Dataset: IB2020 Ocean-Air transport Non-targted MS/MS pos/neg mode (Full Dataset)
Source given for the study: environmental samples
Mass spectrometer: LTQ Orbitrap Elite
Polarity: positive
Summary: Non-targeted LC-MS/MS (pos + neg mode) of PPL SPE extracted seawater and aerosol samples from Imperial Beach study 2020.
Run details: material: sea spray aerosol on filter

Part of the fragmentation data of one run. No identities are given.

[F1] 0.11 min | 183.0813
MAJOR, over 25%: [183.0794 105.0330]
MODERATE, 5 to 25%: [123.0794 137.0586 165.0896 137.0949]
MINOR, up to 5%: [165.0540 95.0481 155.0329 142.9716 123.0433 151.0963 155.0460 87.8758]

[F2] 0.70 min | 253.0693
MAJOR, over 25%: [253.0677]
MINOR, up to 5%: [235.0587 235.1320 193.0852 141.0904 235.1672 228.9704 226.9103 248.0078 163.1130 203.8836 209.0775 56.0385 53.9001]

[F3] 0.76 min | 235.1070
MAJOR, over 25%: [235.1066 151.0386]
MODERATE, 5 to 25%: [111.0532 131.9741]
MINOR, up to 5%: [113.9633 217.1594 211.9300 217.1227 175.0759 189.1285 175.1115 193.0868 217.0856 189.0922 179.1068 161.0965 189.1645 165.0909 199.1478 147.8545 161.0598 145.8139 67.9684 178.0480 157.1005 137.0598 108.0922 55.0806]

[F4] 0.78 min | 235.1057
MAJOR, over 25%: [235.1046 151.0385]
MODERATE, 5 to 25%: [111.0532 131.9737]
MINOR, up to 5%: [113.9631 217.0845 217.1212 217.1577 199.1483 175.1100 175.0746 211.9299 175.1471 177.1265 189.1261 189.0906 151.0734 193.1212 119.8850 161.0953 193.0847 167.0704 121.0633 124.9547 154.9905 189.1618 207.0983 211.7729 215.8901 90.9599 184.7740 161.1322 197.8210]

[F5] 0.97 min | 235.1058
MAJOR, over 25%: [235.1063 151.0387]
MODERATE, 5 to 25%: [111.0532 207.0533]
MINOR, up to 5%: [131.9742 217.1224 163.0277 113.9636 217.0859 217.1583 181.0384 175.1476 193.1228 95.0490 189.0911 175.1115 137.0589 119.8843 179.0689 225.0630 135.0804 133.1008 115.9259 179.1052 207.0823 211.0146 135.1161 213.1781 216.2363 95.0779 67.8932 229.9224 67.9757 77.9295 119.0286 87.8718]

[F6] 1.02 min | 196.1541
MAJOR, over 25%: [178.0851 178.0488 172.9907 130.9810 171.0123 191.0226 178.1219]
MODERATE, 5 to 25%: [190.9993 141.1829 190.9843 114.0911 150.0536 122.8962 164.0703 168.8300 152.0712]

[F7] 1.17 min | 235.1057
MAJOR, over 25%: [235.1059 151.0384]
MODERATE, 5 to 25%: [111.0531]
MINOR, up to 5%: [217.1221 217.1580 193.1219 217.0852 189.0900 189.1278 179.1064 207.1007 175.1104 113.9635 175.1482 149.0592 161.1324 177.1270 217.0107 193.0862 123.0799 190.1227 217.0502 189.1620 107.0846 142.1557 68.0279 131.0871 112.9283 103.1263]

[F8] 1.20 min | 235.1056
MAJOR, over 25%: [235.1061 151.0385]
MODERATE, 5 to 25%: [111.0532]
MINOR, up to 5%: [217.1579 217.0839 175.1458 175.0750 193.1205 175.1109 217.1206 109.0636 179.1058 189.1258 199.1465 159.1158 207.0999 189.1622 207.0529 68.0270 189.0907 61.9929 152.0236 87.0777 75.0290 105.0333 57.9302 69.0621]

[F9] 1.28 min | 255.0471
MAJOR, over 25%: [255.0464]
MODERATE, 5 to 25%: [237.0717 211.0568 237.1273]
MINOR, up to 5%: [209.0798 244.9817 227.1418 143.1889 165.0519 197.0427 75.0685 59.9090 66.9255]

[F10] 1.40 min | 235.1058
MAJOR, over 25%: [235.1064 151.0387]
MODERATE, 5 to 25%: [111.0533]
MINOR, up to 5%: [217.0135 217.0857 217.1586 189.0911 217.1228 147.0803 175.1477 207.1017 193.0847 179.1067 112.9797 175.0750 161.0590 63.9245 192.1974 159.1174 103.0539 106.1457 177.1272 192.2204 170.9925 58.0800]

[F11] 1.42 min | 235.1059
MAJOR, over 25%: [235.1063 151.0387]
MODERATE, 5 to 25%: [111.0533]
MINOR, up to 5%: [217.0123 217.1230 217.1584 189.0912 217.0865 151.0748 175.0749 179.1064 175.1115 137.0597 189.1279 131.9733 189.1623 189.0543 193.1227 177.1266 147.1156 205.0154 89.0315 199.1487 138.1730 152.0240 155.1385 173.0965 173.1332 156.8348 109.0194 113.9634]

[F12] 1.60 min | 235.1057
MAJOR, over 25%: [235.1061 151.0385]
MODERATE, 5 to 25%: [111.0532]
MINOR, up to 5%: [217.0119 217.1572 175.0738 217.0845 193.1212 175.1104 131.9737 189.0894 161.0588 217.1212 107.0851 207.1384 145.1013 189.1619 144.0215 155.8113 140.1148 102.9219]

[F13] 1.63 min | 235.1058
MAJOR, over 25%: [235.1064 151.0387]
MODERATE, 5 to 25%: [111.0533]
MINOR, up to 5%: [217.1219 217.0126 217.0849 217.1581 175.1118 175.0749 175.1478 189.1264 179.1063 189.0905 170.9403 193.1215 161.0596 189.1642 147.0802 189.0546 217.0479 161.0965 119.0244 207.1009 137.0963 159.1717 85.0283 107.0844]

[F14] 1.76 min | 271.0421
MAJOR, over 25%: [271.0419]
MODERATE, 5 to 25%: [253.0687 141.0152 225.0742 125.0208 167.0312 207.0656 227.0519]
MINOR, up to 5%: [179.0702 209.0795 235.0584 127.0007 171.0255 211.0604 111.1324 73.0816 183.0289 210.8346 161.0939 79.9873 131.8725 101.0221 52.8948 79.9169 91.0619 70.9631 79.8797]

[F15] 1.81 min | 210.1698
MAJOR, over 25%: [192.1012 178.0488 192.0644 178.0852 131.9732 182.0799 186.9639 187.0047 205.0161 192.0288]
MODERATE, 5 to 25%: [150.0900 88.9682 113.9631 85.0598 102.0385 62.0677 55.9179]

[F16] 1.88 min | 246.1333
MAJOR, over 25%: [229.0703 183.0649 211.0612 112.0750 203.9859 184.1318 168.8340 160.9003 54.9919 222.2148 63.0695 183.8905 94.9767 97.1268 100.9302]

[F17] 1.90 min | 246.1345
MAJOR, over 25%: [183.0657 229.0710 184.1336 75.9810 166.8729 131.9900 51.0644 94.9324 104.0394 121.1478 140.0995]

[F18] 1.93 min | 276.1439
MAJOR, over 25%: [213.0763 241.0711 56.9341 149.9296]

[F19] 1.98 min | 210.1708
MAJOR, over 25%: [192.1003 192.0642 192.1375 178.0847 205.0553 192.0290]
MODERATE, 5 to 25%: [70.9295 188.8621 86.0024 89.1114 110.9429 142.0859 182.1018]

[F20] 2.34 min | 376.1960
MAJOR, over 25%: [376.1958 104.1066]
MODERATE, 5 to 25%: [132.1016]
MINOR, up to 5%: [86.0962 184.0728]

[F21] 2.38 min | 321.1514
MAJOR, over 25%: [321.1518 303.1410]

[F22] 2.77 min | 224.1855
MAJOR, over 25%: [165.0906 182.1538 206.1160 206.0845]
MODERATE, 5 to 25%: [200.9721 206.1545 192.1019 164.0795 155.9745 159.0244 98.0604 144.9503 202.0393]

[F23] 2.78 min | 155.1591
MAJOR, over 25%: [155.1589 121.0978 92.0602]
MODERATE, 5 to 25%: [91.0539]
MINOR, up to 5%: [130.0096 109.0645 139.0150 131.9739 137.0596 113.9635 93.0662 95.0489 127.0751]

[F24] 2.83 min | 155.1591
MAJOR, over 25%: [155.1587 121.0977 92.0601]
MODERATE, 5 to 25%: [91.0538]
MINOR, up to 5%: [130.0096 109.0644 131.9739 93.0663 137.0594 113.9634 139.0145 127.0750 95.0485]

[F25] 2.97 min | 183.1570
MAJOR, over 25%: [165.1461]
MODERATE, 5 to 25%: [183.1571]
MINOR, up to 5%: [123.0800 165.0908 161.0647 165.0544 123.0436 137.0956 137.0592 131.0849 149.0956]

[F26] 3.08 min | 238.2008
MAJOR, over 25%: [220.0966 196.1328 220.1710 220.1334 192.1086]
MODERATE, 5 to 25%: [74.9108 137.9742 82.0419 55.9041 67.0301]

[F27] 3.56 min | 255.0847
MAJOR, over 25%: [195.0621 255.0832]
MINOR, up to 5%: [237.1106 219.1004 209.1165 237.0757 191.1064 223.0577 209.0799 127.0744 213.0726 177.0898 149.0952]

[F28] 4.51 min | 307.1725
MAJOR, over 25%: [185.1360 307.1727]
MODERATE, 5 to 25%: [186.1394]
MINOR, up to 5%: [153.1100 85.0836 105.0331 275.1464]

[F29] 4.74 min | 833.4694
MAJOR, over 25%: [833.4684]

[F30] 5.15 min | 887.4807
MAJOR, over 25%: [493.2598 551.3018 887.4853 417.2077]
MODERATE, 5 to 25%: [475.2521 435.2170]
MINOR, up to 5%: [304.2630 242.0957 197.0340 156.8566 149.1915 316.3036 343.1096 714.0284 415.6952 156.8972 91.0275 169.0589]

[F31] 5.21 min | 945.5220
MAJOR, over 25%: [945.5204 493.2600]
MODERATE, 5 to 25%: [475.2495 551.2992 533.2921 435.2193]
MINOR, up to 5%: [494.2655 271.0150 257.0680 434.2777 493.9491 149.1874 51.9484 101.9432 110.9222 62.0870]

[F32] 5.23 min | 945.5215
MAJOR, over 25%: [945.5206 493.2606]
MODERATE, 5 to 25%: [551.3021 475.2501 533.2932 435.2190]
MINOR, up to 5%: [494.2621 842.5052 417.2094 691.1340 770.9704 384.0684 569.2781 612.5623 378.1732 498.6714 936.8856 96.8932 329.2104 429.3363]

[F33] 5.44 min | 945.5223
MAJOR, over 25%: [551.3021 945.5220 493.2602 475.2500]
MODERATE, 5 to 25%: [533.2906 435.2195 417.2076 609.3398]
MINOR, up to 5%: [534.2895 80.9902 471.0785 78.9133 471.1414 836.1630]

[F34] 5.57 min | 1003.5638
MAJOR, over 25%: [1003.5624 551.3022]
MODERATE, 5 to 25%: [493.2598 533.2924 475.2476]
MINOR, up to 5%: [609.3414 591.3291 324.9035 677.0240 953.2454 293.8736 419.0208 141.8964 191.2078 199.8888 182.8399 287.2364 375.9439 486.2375 369.8739 109.9240 99.0576 53.9368 54.8937 152.9997 60.0532]

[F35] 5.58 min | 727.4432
MAJOR, over 25%: [727.4430]
MODERATE, 5 to 25%: [726.4309]

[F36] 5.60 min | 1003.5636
MAJOR, over 25%: [1003.5620 551.3014 493.2613]
MODERATE, 5 to 25%: [533.2911 475.2492]
MINOR, up to 5%: [435.2213 591.3303 609.3398 552.3029 494.2635 534.2917 147.0610 824.2001 253.7177 58.0831 962.1992 125.8771 162.0137 544.2028 499.8357 591.9606 303.0585 191.0363 191.8502 146.9603 69.8798 67.0646 150.1023 60.0691 76.9026]

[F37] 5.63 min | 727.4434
MAJOR, over 25%: [727.4423]
MINOR, up to 5%: [152.0643]

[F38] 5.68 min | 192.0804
MAJOR, over 25%: [192.0803 169.0643]
MINOR, up to 5%: [152.0636 164.0785 168.9790 152.0511 167.0762 183.9267 141.8471 127.1296 84.8744]

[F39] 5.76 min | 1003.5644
MAJOR, over 25%: [1003.5623 551.3026 493.2604]
MODERATE, 5 to 25%: [533.2908 475.2513 609.3417 552.3073 494.2626 591.3284]
MINOR, up to 5%: [534.2928 435.2172 476.2524 610.3410]

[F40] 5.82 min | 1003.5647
MAJOR, over 25%: [1003.5623 551.3018 493.2600 609.3437 533.2906]
MODERATE, 5 to 25%: [475.2491 552.3076 494.2612 591.3289 534.2914 435.2142]
MINOR, up to 5%: [610.3403 667.3769 476.2507 592.3226 602.0613 417.2064 430.0219 467.7668 149.9419 635.9952 87.0240 725.3656 145.1458 647.7290 578.9017 521.7141 168.8955 60.9337 538.6963 615.3323 115.0299 268.3112 57.0474 57.9397 78.8716]
